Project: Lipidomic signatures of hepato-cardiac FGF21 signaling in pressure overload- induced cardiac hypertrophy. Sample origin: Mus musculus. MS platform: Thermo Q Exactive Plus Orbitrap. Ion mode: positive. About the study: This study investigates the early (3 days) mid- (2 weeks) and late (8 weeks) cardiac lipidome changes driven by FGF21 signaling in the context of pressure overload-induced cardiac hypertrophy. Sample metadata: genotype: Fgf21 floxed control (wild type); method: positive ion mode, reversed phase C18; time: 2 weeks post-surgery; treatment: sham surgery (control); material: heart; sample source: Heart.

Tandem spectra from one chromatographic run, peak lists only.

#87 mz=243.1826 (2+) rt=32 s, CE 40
(57.0707;34)
(62.0608;120)
(81.0704;175)
(84.0813;90)
(85.0653;35)
(102.0916;999)
(123.1168;295)
(128.1069;43)
(193.1381;108)
(202.1070;54)
(243.1823;536)
(302.1953;279)
(345.2374;35)
(424.3037;43)

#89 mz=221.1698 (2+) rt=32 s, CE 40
(57.0708;62)
(58.0660;985)
(62.0609;200)
(81.0705;360)
(84.0813;146)
(102.0917;999)
(123.1169;658)
(140.1431;114)
(171.1250;146)
(202.1069;59)
(221.1694;722)
(258.1695;642)
(302.1952;145)
(380.2788;113)

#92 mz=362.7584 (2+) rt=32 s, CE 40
(58.0660;356)
(62.0609;46)
(81.0704;182)
(84.0813;180)
(95.0860;29)
(102.0916;637)
(123.1169;199)
(128.1070;33)
(140.1431;108)
(145.0493;93)
(202.1070;209)
(341.2426;38)
(362.7581;999)
(541.3468;65)

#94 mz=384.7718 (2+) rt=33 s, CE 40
(58.0659;38)
(62.0609;53)
(81.0704;156)
(84.0813;189)
(102.0916;999)
(123.1168;171)
(128.1069;55)
(145.0492;63)
(202.1069;144)
(284.1848;39)
(384.7711;884)
(585.3735;74)

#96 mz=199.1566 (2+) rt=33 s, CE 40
(58.0660;999)
(67.0549;36)
(74.0971;309)
(81.0704;187)
(83.0860;36)
(84.0814;83)
(86.0967;39)
(95.0860;47)
(100.0758;86)
(123.1168;347)
(139.1228;97)
(140.1432;49)
(199.1567;263)
(258.1694;476)

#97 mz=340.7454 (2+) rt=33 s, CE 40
(58.0660;926)
(81.0705;198)
(84.0813;125)
(89.0599;50)
(90.9771;45)
(95.0858;47)
(123.1168;212)
(140.1433;155)
(145.0494;108)
(202.1068;201)
(212.1642;70)
(258.1694;41)
(340.7449;999)
(541.3441;80)

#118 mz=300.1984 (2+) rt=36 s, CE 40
(58.0660;132)
(81.0705;314)
(84.0813;246)
(99.0444;191)
(102.0917;917)
(123.1169;506)
(145.0493;166)
(159.0649;226)
(193.1382;752)
(202.1071;367)
(216.1226;397)
(250.1544;133)
(300.1973;999)
(302.1962;150)

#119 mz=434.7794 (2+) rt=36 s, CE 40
(62.0610;40)
(81.0705;196)
(84.0813;260)
(102.0917;576)
(123.1168;241)
(145.0494;203)
(202.1070;428)
(284.1852;74)
(285.1812;42)
(334.7267;172)
(335.2284;54)
(434.7788;999)
(585.3720;45)
(685.3854;37)

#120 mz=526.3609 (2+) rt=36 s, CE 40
(81.0704;170)
(84.0813;389)
(95.0858;37)
(102.0916;999)
(123.1169;207)
(128.1067;64)
(145.0491;130)
(184.1697;64)
(202.1069;239)
(284.1845;51)
(285.1804;61)
(375.7660;83)
(526.3595;976)
(868.5487;78)

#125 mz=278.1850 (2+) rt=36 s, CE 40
(58.0660;949)
(68.5489;158)
(81.0704;404)
(84.0814;198)
(98.0603;219)
(99.0445;203)
(102.0917;139)
(123.1169;481)
(159.0648;216)
(171.1250;999)
(202.1069;410)
(216.1223;275)
(258.1688;339)
(278.1852;727)

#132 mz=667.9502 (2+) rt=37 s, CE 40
(102.0917;616)
(123.1169;135)
(128.1070;41)
(145.0493;86)
(166.1590;33)
(184.1691;68)
(202.1070;190)
(284.1843;53)
(285.1801;48)
(324.2180;30)
(385.2685;31)
(517.3563;51)
(667.9498;999)
(1151.7272;44)

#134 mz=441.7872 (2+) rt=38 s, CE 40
(81.0705;242)
(84.0813;308)
(99.0445;98)
(102.0917;569)
(115.0391;71)
(123.1169;293)
(145.0494;143)
(159.0649;140)
(184.1330;66)
(202.1071;281)
(216.1227;244)
(334.7268;260)
(441.7866;999)
(585.3719;63)

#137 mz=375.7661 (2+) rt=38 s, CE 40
(58.0661;62)
(81.0704;148)
(84.0813;255)
(102.0916;489)
(123.1169;170)
(145.0494;115)
(184.1324;47)
(202.1070;311)
(234.1777;45)
(284.1849;57)
(285.1807;63)
(334.7268;999)
(335.2285;184)
(375.7659;205)

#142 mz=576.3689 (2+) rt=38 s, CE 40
(81.0705;280)
(84.0813;504)
(99.0443;68)
(101.0237;48)
(102.0916;688)
(123.1167;296)
(145.0493;310)
(202.1069;611)
(228.1228;47)
(284.1838;76)
(285.1800;91)
(476.3167;62)
(485.2833;48)
(576.3682;999)

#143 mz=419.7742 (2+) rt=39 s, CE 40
(81.0704;285)
(84.0813;418)
(88.1123;126)
(99.0445;119)
(115.0390;90)
(123.1170;327)
(140.1430;100)
(145.0496;150)
(159.0651;127)
(202.1066;290)
(216.1222;243)
(312.7132;300)
(419.7734;999)
(541.3463;111)

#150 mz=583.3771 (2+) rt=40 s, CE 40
(81.0704;289)
(84.0813;567)
(99.0445;149)
(102.0917;757)
(115.0391;85)
(123.1169;353)
(145.0493;190)
(159.0649;194)
(202.1070;379)
(216.1227;316)
(284.1849;83)
(285.1804;102)
(476.3163;72)
(583.3758;999)

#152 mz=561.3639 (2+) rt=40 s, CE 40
(81.0705;311)
(84.0813;571)
(99.0444;116)
(102.0916;120)
(123.1169;396)
(140.1431;169)
(145.0494;195)
(159.0647;113)
(202.1071;405)
(216.1226;234)
(284.1852;81)
(298.2002;103)
(561.3633;999)
(824.5157;86)

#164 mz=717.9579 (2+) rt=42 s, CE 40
(99.0444;45)
(102.0916;297)
(123.1169;138)
(145.0493;169)
(166.1593;36)
(184.1695;28)
(202.1070;340)
(228.1227;26)
(284.1852;53)
(285.1793;59)
(485.2817;31)
(517.3580;30)
(567.3598;35)
(717.9578;999)

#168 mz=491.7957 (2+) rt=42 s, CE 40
(81.0704;382)
(84.0813;474)
(99.0445;213)
(102.0918;200)
(123.1170;418)
(145.0494;351)
(159.0650;161)
(202.1070;639)
(216.1225;336)
(284.1845;108)
(284.6821;113)
(384.7349;219)
(391.7423;270)
(491.7944;999)

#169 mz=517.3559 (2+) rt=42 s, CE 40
(81.0703;147)
(84.0813;516)
(102.0917;601)
(102.1280;111)
(123.1167;190)
(145.0493;173)
(202.1071;402)
(284.6832;61)
(285.1801;132)
(375.7665;121)
(476.3155;999)
(476.8159;245)
(485.2838;61)
(517.3549;491)

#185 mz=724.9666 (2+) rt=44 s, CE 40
(102.0917;362)
(115.0391;30)
(123.1169;146)
(145.0494;80)
(159.0649;74)
(166.1589;34)
(202.1071;171)
(216.1226;153)
(284.1850;40)
(285.1799;67)
(517.3541;30)
(617.9033;32)
(724.9662;999)
(1151.7316;30)

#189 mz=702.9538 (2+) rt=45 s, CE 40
(99.0446;80)
(102.0916;65)
(123.1170;203)
(140.1431;88)
(145.0494;135)
(159.0654;57)
(202.1072;238)
(216.1232;113)
(285.1816;60)
(341.2436;52)
(595.8925;54)
(636.9343;90)
(702.9530;999)
(1107.7029;56)

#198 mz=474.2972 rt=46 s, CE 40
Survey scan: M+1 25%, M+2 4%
(88.1126;999)

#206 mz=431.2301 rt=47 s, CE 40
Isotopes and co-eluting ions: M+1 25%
(81.0702;999)
(84.0814;845)
(88.1125;778)
(102.0917;716)
(202.1069;997)

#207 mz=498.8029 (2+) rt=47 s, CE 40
(81.0705;346)
(84.0813;443)
(99.0444;280)
(102.0916;195)
(115.0392;203)
(123.1169;450)
(145.0494;213)
(159.0649;349)
(202.1071;419)
(216.1227;694)
(391.7425;588)
(392.2443;117)
(498.8020;999)
(699.4061;163)

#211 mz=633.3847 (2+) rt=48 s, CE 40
(99.0444;116)
(102.0917;91)
(115.0393;56)
(123.1169;262)
(145.0493;222)
(159.0649;124)
(202.1070;426)
(216.1225;191)
(284.1850;65)
(285.1812;77)
(485.2834;49)
(526.3243;76)
(533.3298;75)
(633.3847;999)

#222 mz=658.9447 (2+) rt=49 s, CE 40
(92.0723;119)
(92.3394;110)
(102.0917;535)
(123.0301;122)
(123.1172;217)
(141.3600;116)
(145.0494;135)
(166.1595;132)
(202.1071;396)
(285.1812;176)
(459.2748;139)
(617.9069;999)
(618.4036;602)
(658.9449;961)

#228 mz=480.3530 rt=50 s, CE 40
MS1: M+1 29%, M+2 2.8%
(52.7344;185)
(59.9508;215)
(68.3939;999)
(88.1126;328)
(96.1503;226)
(96.5877;348)
(107.2997;216)
(118.2933;194)
(166.2265;189)
(175.0211;190)
(229.3413;229)
(278.5325;198)

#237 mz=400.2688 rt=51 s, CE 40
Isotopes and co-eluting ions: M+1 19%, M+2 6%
(57.0705;404)
(61.0491;264)
(88.1125;999)
(99.0438;342)
(100.0757;382)
(102.1284;410)
(129.0910;559)
(186.1491;676)
(400.2673;788)

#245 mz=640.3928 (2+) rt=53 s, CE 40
(99.0445;155)
(102.0917;120)
(115.0392;109)
(123.1169;250)
(145.0493;117)
(159.0650;210)
(202.1070;281)
(216.1227;466)
(285.1801;81)
(391.7424;64)
(432.7818;75)
(533.3322;163)
(640.3922;999)
(982.5765;100)

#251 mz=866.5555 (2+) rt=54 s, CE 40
(123.1170;268)
(145.0491;253)
(159.0649;149)
(166.1578;82)
(184.1690;184)
(202.1070;476)
(216.1226;345)
(284.1847;77)
(285.1805;211)
(298.1994;85)
(324.2161;77)
(716.4606;96)
(759.9960;63)
(866.5489;999)

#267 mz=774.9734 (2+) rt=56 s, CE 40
(123.1163;143)
(145.0489;161)
(159.0641;77)
(202.1071;338)
(216.1225;152)
(284.1862;60)
(285.1804;100)
(567.3632;52)
(574.3686;42)
(667.9144;65)
(668.4172;45)
(674.9214;57)
(774.9713;999)
(1233.1064;46)

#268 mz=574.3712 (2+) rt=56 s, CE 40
(81.0704;505)
(84.0814;999)
(88.1129;251)
(89.0599;375)
(123.1167;669)
(145.0489;317)
(202.1077;763)
(216.1233;280)
(432.7849;268)
(436.3566;244)
(533.3336;979)
(533.8350;420)
(574.3660;352)
(944.0773;245)

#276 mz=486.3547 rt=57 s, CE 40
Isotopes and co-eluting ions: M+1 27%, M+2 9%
(88.1126;999)

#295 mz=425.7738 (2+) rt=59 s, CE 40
(68.4599;39)
(81.0705;178)
(84.0813;265)
(102.0915;63)
(114.5654;36)
(123.1169;233)
(143.0938;93)
(145.0494;112)
(184.1330;137)
(202.1070;250)
(284.6828;128)
(285.1816;60)
(384.7351;143)
(425.7738;999)

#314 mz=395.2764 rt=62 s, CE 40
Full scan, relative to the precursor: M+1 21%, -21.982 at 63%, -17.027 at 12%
(81.0704;45)
(84.0813;50)
(90.0046;49)
(93.0698;40)
(95.0854;41)
(123.1163;82)
(126.0033;48)
(395.2758;999)

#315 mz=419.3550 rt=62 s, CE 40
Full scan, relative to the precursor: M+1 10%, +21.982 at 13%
(57.0708;655)
(71.0862;999)
(95.0859;495)
(139.0766;321)
(149.0230;945)
(260.3292;357)

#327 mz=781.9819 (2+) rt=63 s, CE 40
(115.0393;161)
(123.1169;359)
(145.0492;283)
(159.0649;302)
(166.1589;116)
(202.1070;516)
(216.1225;741)
(285.1808;255)
(298.2012;147)
(574.3720;134)
(674.9219;110)
(675.4227;108)
(781.9796;999)
(1265.7548;105)

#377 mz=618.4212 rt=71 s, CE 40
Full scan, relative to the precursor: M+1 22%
(71.0862;374)
(73.0290;999)
(81.0704;323)
(84.0814;353)
(86.0973;343)
(86.9542;259)
(88.1125;446)
(89.0602;265)
(104.1073;381)
(129.0911;313)
(184.0733;718)
(202.1087;270)
(618.4150;310)

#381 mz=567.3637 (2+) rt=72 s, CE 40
(81.0704;174)
(84.0813;357)
(99.0445;39)
(102.0918;55)
(123.1169;230)
(145.0494;183)
(202.1070;345)
(228.1228;39)
(284.1837;75)
(284.6829;45)
(285.1818;103)
(526.3237;175)
(526.8241;60)
(567.3630;999)

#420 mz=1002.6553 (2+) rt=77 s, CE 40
(182.9892;117)
(184.0730;999)
(198.0877;106)
(262.9563;150)
(478.3269;169)
(496.3375;247)
(510.3544;124)
(518.3183;121)
(754.9917;109)
(755.4913;205)
(1002.6506;515)
(1901.1849;141)
(1902.2063;464)
(1903.1417;151)

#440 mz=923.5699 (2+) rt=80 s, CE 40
(145.0492;444)
(159.0642;356)
(166.1582;190)
(202.1073;698)
(216.1225;770)
(284.1834;116)
(285.1796;226)
(298.2005;126)
(675.4211;103)
(716.4661;125)
(817.0030;128)
(923.5596;999)
(1548.9026;102)
(1550.9509;104)

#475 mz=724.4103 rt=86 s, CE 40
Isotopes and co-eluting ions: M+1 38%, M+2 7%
(88.1126;999)

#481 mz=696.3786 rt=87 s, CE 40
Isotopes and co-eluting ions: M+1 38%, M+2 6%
(59.0613;160)
(60.0816;999)
(587.7020;31)

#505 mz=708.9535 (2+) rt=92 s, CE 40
(99.0442;38)
(102.0916;76)
(123.1167;162)
(145.0492;167)
(166.1594;34)
(202.1071;300)
(228.1219;38)
(284.1862;52)
(285.1814;92)
(367.2585;33)
(485.2790;28)
(667.9144;163)
(668.4124;84)
(708.9531;999)

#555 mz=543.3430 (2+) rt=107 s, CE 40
(86.0969;220)
(100.0425;42)
(104.1073;999)
(174.1115;31)
(180.9566;42)
(184.0738;42)
(198.9678;106)
(335.4412;39)
(493.7969;36)
(506.3569;72)
(513.8106;40)
(543.3435;321)
(829.4661;35)
(982.5823;61)

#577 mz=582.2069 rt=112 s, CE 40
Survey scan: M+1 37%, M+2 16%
(86.0970;472)
(98.8838;384)
(101.0467;426)
(104.1074;999)
(371.1024;434)
(469.1176;399)
(529.9426;400)
(580.0130;377)

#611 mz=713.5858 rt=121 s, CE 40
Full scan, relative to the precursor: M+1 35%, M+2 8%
(65.7620;878)
(71.9766;676)
(79.4619;722)
(156.3651;999)
(184.0734;886)
(189.8085;820)

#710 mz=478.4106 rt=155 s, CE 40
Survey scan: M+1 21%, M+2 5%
(52.9735;193)
(88.1126;999)
(102.1287;236)
(143.9426;182)

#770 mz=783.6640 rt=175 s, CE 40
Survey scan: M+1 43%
(59.0612;999)

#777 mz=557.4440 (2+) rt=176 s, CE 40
(81.0705;35)
(95.0859;44)
(112.0284;160)
(131.0014;103)
(149.0118;114)
(223.0485;89)
(245.1580;55)
(323.2242;97)
(341.2355;217)
(359.2459;66)
(378.2880;999)
(378.7898;218)
(415.2703;37)

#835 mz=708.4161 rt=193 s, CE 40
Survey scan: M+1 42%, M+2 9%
(88.1125;999)

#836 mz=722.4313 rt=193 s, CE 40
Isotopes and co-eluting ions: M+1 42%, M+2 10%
(60.0816;80)
(85.1017;38)
(102.1280;999)

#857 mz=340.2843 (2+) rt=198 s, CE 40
(57.0707;68)
(58.0660;735)
(62.0609;59)
(81.0705;271)
(84.0813;139)
(95.0860;63)
(102.0916;188)
(123.1169;321)
(140.1432;88)
(212.1639;56)
(258.1693;295)
(283.2625;380)
(340.2841;999)
(397.3044;66)

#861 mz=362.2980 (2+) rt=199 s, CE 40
(58.0660;83)
(62.0608;111)
(81.0705;265)
(84.0813;163)
(95.0858;62)
(102.0916;999)
(119.0856;55)
(120.0894;72)
(123.1169;342)
(283.2627;360)
(302.1951;130)
(340.3198;284)
(362.2970;977)
(540.4279;76)

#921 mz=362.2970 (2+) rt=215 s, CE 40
(57.0708;175)
(58.0660;194)
(81.0705;210)
(84.0813;146)
(85.0653;174)
(102.0917;290)
(123.1169;219)
(145.0494;167)
(202.1070;306)
(283.2624;448)
(312.2525;387)
(312.7530;104)
(340.3206;285)
(362.2970;999)

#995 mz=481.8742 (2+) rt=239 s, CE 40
(81.0705;201)
(84.0813;226)
(89.0601;39)
(95.0858;60)
(102.0916;230)
(123.1168;207)
(140.1431;128)
(145.0499;119)
(202.1071;244)
(258.1689;40)
(283.2624;271)
(340.3202;259)
(481.8722;999)
(541.3431;84)

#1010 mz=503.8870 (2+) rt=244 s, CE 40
(81.0705;221)
(84.0813;231)
(95.0859;44)
(102.0917;999)
(123.1169;200)
(128.1070;57)
(145.0493;86)
(202.1070;145)
(283.2625;250)
(284.1854;32)
(340.3202;268)
(503.8854;760)
(585.3726;88)
(823.5989;61)

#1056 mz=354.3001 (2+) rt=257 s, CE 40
(57.0708;75)
(58.0660;636)
(59.0500;92)
(81.0705;223)
(84.0813;114)
(102.0918;178)
(103.0757;268)
(123.1168;275)
(140.1430;78)
(258.1696;258)
(311.2937;314)
(354.2995;999)
(368.3517;198)
(397.3041;65)

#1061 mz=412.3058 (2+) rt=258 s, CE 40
(58.0659;79)
(62.0607;85)
(81.0705;274)
(84.0812;156)
(88.1123;110)
(102.0917;280)
(123.1170;292)
(145.0496;395)
(202.1069;638)
(283.2621;348)
(340.3190;278)
(402.2118;112)
(412.3050;999)
(540.4233;128)

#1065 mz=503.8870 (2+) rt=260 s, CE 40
(81.0705;183)
(84.0813;212)
(102.0917;226)
(123.1169;171)
(145.0494;102)
(184.1693;83)
(202.1070;223)
(283.2625;250)
(284.1850;54)
(285.1813;42)
(340.3201;250)
(453.8408;71)
(503.8855;999)
(585.3749;76)

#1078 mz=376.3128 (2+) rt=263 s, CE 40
(57.0706;52)
(58.0661;46)
(60.0815;46)
(62.0609;117)
(69.5195;47)
(81.0705;281)
(84.0814;131)
(95.0856;56)
(102.0917;956)
(123.1169;317)
(302.1936;106)
(311.2937;292)
(368.3528;239)
(376.3125;999)

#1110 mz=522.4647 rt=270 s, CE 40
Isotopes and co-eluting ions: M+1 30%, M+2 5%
(88.1126;999)
(102.1282;33)

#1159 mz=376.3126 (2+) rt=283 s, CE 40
(57.0709;172)
(58.0660;176)
(81.0705;248)
(84.0812;156)
(85.0652;125)
(102.0918;294)
(123.1168;222)
(145.0494;159)
(202.1071;298)
(311.2932;402)
(326.2680;489)
(326.7702;94)
(368.3507;239)
(376.3127;999)

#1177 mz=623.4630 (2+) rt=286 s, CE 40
(91.0545;604)
(93.0704;250)
(95.0860;468)
(102.0916;814)
(105.0704;247)
(119.0859;206)
(123.1170;892)
(131.0856;249)
(140.1433;442)
(145.0494;327)
(202.1073;999)
(283.2631;585)
(340.3206;651)
(495.3419;400)

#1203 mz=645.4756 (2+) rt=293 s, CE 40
(91.0545;30)
(95.0859;34)
(102.0917;590)
(123.1168;165)
(128.1070;35)
(145.0491;44)
(202.1068;77)
(283.2625;159)
(284.1855;43)
(285.1803;34)
(340.3203;188)
(645.4769;999)
(868.5508;34)
(1106.7676;48)

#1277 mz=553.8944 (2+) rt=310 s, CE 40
(81.0705;220)
(84.0813;228)
(99.0446;72)
(101.0234;54)
(102.0916;292)
(123.1168;214)
(145.0494;373)
(202.1070;717)
(228.1225;54)
(283.2624;250)
(340.3206;315)
(553.8939;999)
(685.3858;65)
(823.6018;128)

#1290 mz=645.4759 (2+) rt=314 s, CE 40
(95.0860;25)
(102.0917;191)
(123.1169;149)
(128.1068;29)
(145.0494;89)
(184.1693;87)
(202.1071;188)
(283.2623;216)
(284.1858;39)
(285.1800;52)
(340.3201;233)
(494.8803;43)
(645.4756;999)
(868.5468;49)

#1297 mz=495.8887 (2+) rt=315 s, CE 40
(81.0704;233)
(84.0814;203)
(95.0860;63)
(102.0916;219)
(123.1170;215)
(140.1432;117)
(145.0495;85)
(171.1249;39)
(202.1067;163)
(283.1764;46)
(311.2934;230)
(368.3507;187)
(495.8885;999)
(541.3466;83)

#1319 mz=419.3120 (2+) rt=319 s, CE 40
(81.0704;348)
(84.0813;253)
(99.0445;190)
(102.0917;383)
(123.1168;365)
(149.0229;110)
(159.0649;245)
(202.1068;119)
(216.1229;397)
(283.2624;360)
(312.2523;317)
(340.3192;293)
(419.3126;999)
(540.4253;106)

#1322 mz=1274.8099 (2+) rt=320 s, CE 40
(184.0730;376)
(502.3286;150)
(503.3314;59)
(550.3276;289)
(551.3279;94)
(647.5085;41)
(830.5656;50)
(1071.5470;37)
(1134.1846;63)
(1134.7002;98)
(1274.8107;999)
(1998.2568;60)
(1999.2729;67)
(2046.2817;37)

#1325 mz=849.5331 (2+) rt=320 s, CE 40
(124.9994;460)
(163.0155;236)
(184.0731;524)
(319.1947;246)
(367.1936;229)
(502.3294;654)
(550.3276;670)
(621.4861;999)
(685.4259;189)
(709.4275;483)
(849.5330;714)
(868.5105;188)
(1148.7563;352)
(1196.7565;391)

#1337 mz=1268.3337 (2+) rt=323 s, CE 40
(184.0726;72)
(669.4856;411)
(670.4917;259)
(793.4752;433)
(794.4792;379)
(795.4868;74)
(852.5446;999)
(853.5477;863)
(854.5469;237)
(1268.3250;128)
(1682.1027;79)
(1683.1099;176)
(1684.1312;125)
(1729.7351;38)

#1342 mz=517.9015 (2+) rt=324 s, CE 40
(81.0705;200)
(84.0813;225)
(95.0860;37)
(102.0917;999)
(102.1280;33)
(123.1167;165)
(128.1069;31)
(145.0495;74)
(202.1072;156)
(311.2937;246)
(368.3512;222)
(517.9012;749)
(585.3751;56)
(851.6312;56)

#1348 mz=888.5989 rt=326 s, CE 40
(71.0736;39)
(86.0970;282)
(98.9846;38)
(124.9999;208)
(184.0731;999)
(830.5661;119)

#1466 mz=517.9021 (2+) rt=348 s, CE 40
(81.0705;269)
(84.0813;403)
(95.0859;67)
(102.0918;380)
(123.1168;292)
(145.0494;152)
(184.1695;109)
(202.1071;260)
(284.1851;97)
(311.2935;326)
(368.3511;304)
(467.8554;106)
(517.9013;999)
(585.3748;91)

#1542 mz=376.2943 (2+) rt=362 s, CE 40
(58.0659;80)
(60.0815;82)
(73.0291;372)
(81.0705;338)
(84.0812;219)
(95.0861;108)
(102.0916;233)
(123.1170;295)
(130.0864;750)
(283.2628;292)
(330.1922;66)
(340.3201;302)
(376.2944;999)
(540.4219;151)

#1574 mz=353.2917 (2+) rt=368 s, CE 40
(57.0708;89)
(58.0659;108)
(81.0705;128)
(84.0813;117)
(102.0915;172)
(123.1171;123)
(140.1435;105)
(145.0497;206)
(184.1339;85)
(202.1071;415)
(283.2621;258)
(312.2527;999)
(312.7543;210)
(340.3204;65)

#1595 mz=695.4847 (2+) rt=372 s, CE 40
(96.5806;80)
(99.0445;138)
(102.0918;436)
(123.1169;255)
(145.0495;651)
(202.1070;999)
(203.1107;106)
(283.2628;388)
(284.2654;80)
(340.3207;463)
(361.2738;86)
(695.4840;936)
(1106.7677;84)
(1107.7803;114)

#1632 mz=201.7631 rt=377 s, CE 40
(63.4667;358)
(65.5167;362)
(72.3552;341)
(86.0971;999)
(96.5883;912)
(100.1123;493)
(114.5201;337)
(128.1434;580)
(148.3068;370)
(156.6667;381)
(180.5149;401)

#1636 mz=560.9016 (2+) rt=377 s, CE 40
(81.0703;376)
(84.0814;494)
(99.0442;229)
(102.0917;532)
(115.0390;160)
(123.1168;467)
(145.0495;120)
(159.0649;290)
(202.1069;266)
(216.1228;423)
(283.2623;489)
(340.3194;404)
(453.8405;123)
(560.9017;999)

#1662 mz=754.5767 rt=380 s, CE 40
(79.9506;311)
(184.0725;999)
(192.8781;318)
(543.8610;350)

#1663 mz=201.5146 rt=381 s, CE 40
(73.1081;627)
(86.0966;999)
(127.8560;549)
(184.3069;580)

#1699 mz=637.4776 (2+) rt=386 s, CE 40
(95.0861;47)
(102.0917;174)
(123.1170;170)
(140.1431;130)
(145.0497;158)
(202.1071;283)
(311.2936;171)
(312.7128;42)
(341.2430;65)
(368.3511;186)
(495.3405;112)
(495.8423;34)
(637.4771;999)
(851.6191;38)

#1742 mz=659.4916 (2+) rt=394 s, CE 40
(95.0859;25)
(102.0917;655)
(123.1169;156)
(128.1071;38)
(145.0492;74)
(202.1070;135)
(284.1837;45)
(311.2936;202)
(368.3510;232)
(369.3560;30)
(508.8946;28)
(659.4918;999)
(868.5490;59)
(1134.8114;48)

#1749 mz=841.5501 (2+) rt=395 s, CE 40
(117.0696;65)
(125.0000;47)
(131.0851;50)
(155.8996;46)
(184.0728;199)
(367.1936;65)
(583.7531;47)
(625.5215;84)
(654.5466;151)
(656.5551;146)
(699.5334;86)
(700.5373;999)
(854.5635;90)

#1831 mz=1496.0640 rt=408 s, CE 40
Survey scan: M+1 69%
(124.9998;196)
(184.0730;999)
(732.5535;401)

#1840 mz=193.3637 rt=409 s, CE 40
(61.0882;921)
(84.1148;885)
(107.9598;999)
(141.9635;831)

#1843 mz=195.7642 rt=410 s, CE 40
(69.9819;999)
(121.5173;766)
(142.8058;775)

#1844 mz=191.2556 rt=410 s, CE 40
(61.9806;282)
(68.7545;871)
(89.8457;271)
(96.5810;644)
(116.3300;278)
(149.0232;999)

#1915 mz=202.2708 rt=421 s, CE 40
(81.8911;939)
(101.0810;722)
(102.0914;999)
